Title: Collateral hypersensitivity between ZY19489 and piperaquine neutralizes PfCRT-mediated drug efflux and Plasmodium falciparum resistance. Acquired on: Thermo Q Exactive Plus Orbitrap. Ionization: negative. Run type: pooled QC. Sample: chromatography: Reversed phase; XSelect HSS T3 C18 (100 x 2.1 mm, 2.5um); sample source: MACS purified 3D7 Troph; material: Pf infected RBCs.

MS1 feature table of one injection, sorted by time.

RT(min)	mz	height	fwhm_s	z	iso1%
14.43	189.077	1.6e5	12	-	-
14.43	260.151	1.4e5	31	-	-
14.44	160.936	1.7e5	63	-	-
14.45	304.079	6.7e4	6	-	-
14.46	171.067	4.8e5	7	1	9
14.46	601.988	4.0e5	6	1	12
14.47	276.989	3.4e5	5	1	6
14.49	211.098	1.4e5	7	-	-
14.49	246.135	6.1e4	72	-	-
14.50	161.082	3.7e5	7	1	7
14.50	200.130	1.3e5	16	-	-
14.51	281.123	7.3e4	7	-	-
14.53	664.120	7.2e4	7	1	26
14.55	259.098	1.3e5	8	-	-
14.55	258.101	9.3e4	8	-	-
14.55	250.116	6.8e4	8	-	-
14.56	189.094	2.8e5	8	1	8
14.56	196.977	1.4e5	5	-	-
14.56	251.112	1.3e5	9	-	-
14.56	261.096	9.9e4	32	-	-
14.57	188.098	7.3e4	8	-	-
14.58	115.077	2.2e5	91	-	-
14.59	415.355	2.8e5	11	1	25
14.62	199.062	1.2e5	7	1	13
14.62	303.084	8.6e4	7	-	-
14.63	422.089	3.4e5	6	1	13
14.63	199.098	6.3e4	18	-	-
14.64	286.239	5.5e5	10	1	17
14.64	169.049	6.7e4	72	-	-
14.68	215.177	7.7e4	29	-	-
14.69	305.046	2.5e5	6	1	9
14.69	158.083	1.2e5	14	-	-
14.70	215.093	6.4e4	10	-	-
14.71	157.051	1.2e5	7	-	-
14.74	217.003	3.7e5	83	-	-
14.74	211.098	2.4e5	8	1	12
14.74	272.115	1.6e5	7	1	14
14.74	228.125	1.4e5	7	-	-
14.75	355.261	2.3e5	10	1	20
14.75	341.246	6.1e4	69	-	-
14.76	182.989	2.3e5	26	-	-
14.76	205.072	1.0e5	6	-	-
14.77	165.039	6.8e4	27	-	-
14.82	457.604	6.0e4	7	2	42
14.83	198.078	5.0e5	6	1	10
14.86	232.156	6.0e5	20	1	11
14.86	233.104	2.9e5	41	-	-
14.86	313.130	7.6e4	9	-	-
14.87	203.035	9.4e4	23	-	-
14.87	268.133	7.0e4	13	-	-
14.87	217.051	6.4e4	31	-	-
14.90	333.112	2.8e5	6	1	18
14.90	481.085	1.1e5	6	1	19
14.90	238.038	1.0e5	38	-	-
14.90	239.034	8.2e4	37	-	-
14.90	495.082	8.2e4	6	-	-
14.90	179.015	8.1e4	30	-	-
14.90	163.062	7.9e4	6	-	-
14.90	385.188	7.1e4	6	-	-
14.90	344.136	6.2e4	6	-	-
14.91	217.072	5.1e5	6	1	9
14.91	191.093	2.0e5	25	-	-
14.91	194.031	1.5e5	29	-	-
14.91	323.132	6.8e4	5	-	-
14.92	202.039	6.9e4	29	-	-
14.93	208.135	3.8e5	9	1	14
14.93	224.057	6.9e4	5	-	-
14.95	304.177	8.4e4	19	-	-
14.95	187.062	8.0e4	12	-	-
14.97	219.031	5.8e4	36	-	-
14.99	171.067	3.8e5	6	1	9
14.99	261.042	2.4e5	36	-	-
15.00	121.030	6.2e5	87	-	-
15.00	244.156	1.3e5	17	1	15
15.00	306.046	7.5e4	35	-	-
15.00	175.021	6.5e4	16	-	-
15.01	219.028	3.7e5	38	1	14
15.01	217.035	2.3e5	38	-	-
15.01	260.046	8.2e4	36	-	-
15.01	216.039	5.9e4	38	-	-
15.02	262.039	3.7e5	36	-	-
15.02	263.035	2.4e5	36	-	-
15.02	169.087	2.0e5	23	1	11
15.02	151.020	1.2e5	32	-	-
15.02	220.027	1.2e5	37	-	-
15.02	150.024	9.5e4	32	-	-
15.02	151.023	8.5e4	32	-	-
15.03	218.032	4.6e5	38	-	-
15.03	219.144	8.6e4	46	-	-
15.03	131.014	7.8e4	54	-	-
15.03	174.025	6.1e4	38	-	-
15.04	221.024	9.9e4	37	1	21
15.05	320.063	3.8e5	5	1	13
15.05	385.188	1.0e5	6	-	-
15.05	207.030	5.8e4	6	-	-
15.06	333.112	3.9e5	5	1	16
15.06	129.056	2.4e5	43	1	9
15.06	289.166	1.7e5	55	-	-
15.06	195.027	1.7e5	51	-	-
15.06	163.061	1.4e5	6	-	-
15.06	481.085	1.1e5	7	1	18
15.06	344.136	9.4e4	5	-	-
15.06	284.115	9.3e4	5	-	-
15.06	270.135	8.6e4	15	-	-
15.06	323.132	8.6e4	6	-	-
15.06	495.082	8.4e4	7	-	-
15.06	123.626	7.4e4	6	-	-
15.07	200.987	6.4e4	5	-	-
15.07	174.961	6.4e4	20	-	-
15.08	455.230	8.4e4	5	-	-
15.08	284.224	7.3e4	23	-	-
15.10	219.088	1.1e5	68	-	-
15.11	286.239	5.7e5	8	1	18
15.11	249.113	1.5e5	9	-	-
15.11	458.249	8.9e4	5	-	-
15.11	239.091	6.2e4	8	-	-
15.12	159.123	1.0e5	5	-	-
15.12	286.133	9.9e4	8	-	-
15.12	248.116	7.8e4	8	-	-
15.12	159.157	6.3e4	7	-	-
15.12	262.116	6.1e4	9	-	-
15.13	272.117	6.8e5	9	1	8
15.13	202.114	4.8e5	9	1	11
15.13	317.121	2.0e5	8	-	-
15.13	316.124	2.0e5	9	-	-
15.13	326.203	1.4e5	5	-	-
15.13	263.112	1.2e5	9	-	-
15.13	167.072	7.5e4	9	-	-
15.13	333.193	7.0e4	8	-	-
15.14	327.199	6.7e5	5	1	16
15.14	247.117	6.2e5	9	1	8
15.14	264.131	4.7e5	9	1	10
15.14	241.106	2.9e5	8	1	12
15.14	271.121	1.7e5	8	-	-
15.14	227.091	9.4e4	17	-	-
15.14	315.128	7.2e4	8	-	-
15.14	263.135	6.2e4	8	-	-
15.14	221.121	5.9e4	8	-	-
15.15	246.121	3.3e5	9	1	10
15.15	357.050	1.3e5	8	-	-
15.15	287.129	1.2e5	8	-	-
15.15	358.225	8.5e4	11	-	-
15.15	217.126	8.4e4	8	-	-
15.15	185.099	7.0e4	9	-	-
15.16	141.092	3.0e5	92	-	-
15.16	169.062	7.4e4	8	-	-
15.16	392.267	6.1e4	11	-	-
15.16	204.109	6.0e4	10	-	-
15.17	388.272	2.3e5	11	1	20
15.18	261.096	1.3e5	8	-	-
15.18	174.961	6.2e4	19	-	-
15.19	224.130	1.2e5	25	-	-
15.19	260.100	6.3e4	8	-	-
15.20	345.277	2.1e5	9	1	22
15.20	242.140	1.2e5	34	-	-
15.20	214.145	1.2e5	28	-	-
15.20	186.077	9.7e4	16	-	-
15.20	258.135	9.5e4	25	-	-
15.20	401.339	9.5e4	17	1	32
15.20	245.121	7.5e4	11	-	-
15.21	231.088	1.0e5	7	-	-
15.23	187.098	5.9e5	15	1	10
15.23	143.108	3.9e5	88	-	-
15.23	264.138	1.5e5	23	1	17
15.25	357.142	1.1e5	8	-	-
15.26	156.103	6.6e5	41	1	9
15.26	259.098	1.7e5	7	-	-
15.26	374.256	1.2e5	6	-	-
15.26	242.213	8.0e4	15	-	-
15.26	232.105	7.4e4	7	-	-
15.26	313.184	6.6e4	6	-	-
15.27	305.198	1.0e5	6	-	-
15.28	251.112	3.9e5	11	1	8
15.28	189.094	3.0e5	7	-	-
15.28	250.116	2.1e5	10	-	-
15.28	191.093	1.7e5	17	-	-
15.28	258.101	1.5e5	6	-	-
15.28	439.160	1.4e5	7	1	24
15.28	455.230	1.1e5	6	1	30
15.28	163.061	8.5e4	6	-	-
15.28	453.214	7.3e4	6	-	-
15.28	230.140	7.2e4	21	-	-
15.28	188.098	7.2e4	7	-	-
15.28	401.183	6.8e4	7	-	-
15.28	322.135	6.4e4	7	-	-
15.28	235.097	5.9e4	6	-	-
15.29	610.115	6.4e5	6	1	17
15.29	481.085	3.5e5	7	1	16
15.29	385.188	3.5e5	6	1	23
15.29	123.626	3.1e5	6	-	-
15.29	495.081	1.4e5	9	1	21
15.29	360.131	1.3e5	6	-	-
15.29	215.093	1.1e5	6	-	-
15.29	480.089	1.1e5	6	-	-
15.29	337.148	8.8e4	6	-	-
15.29	367.138	6.8e4	7	-	-
15.29	123.016	6.0e4	6	-	-
15.30	344.136	2.5e5	6	1	15
15.30	603.263	9.0e4	5	-	-
15.31	323.132	2.6e5	7	1	18
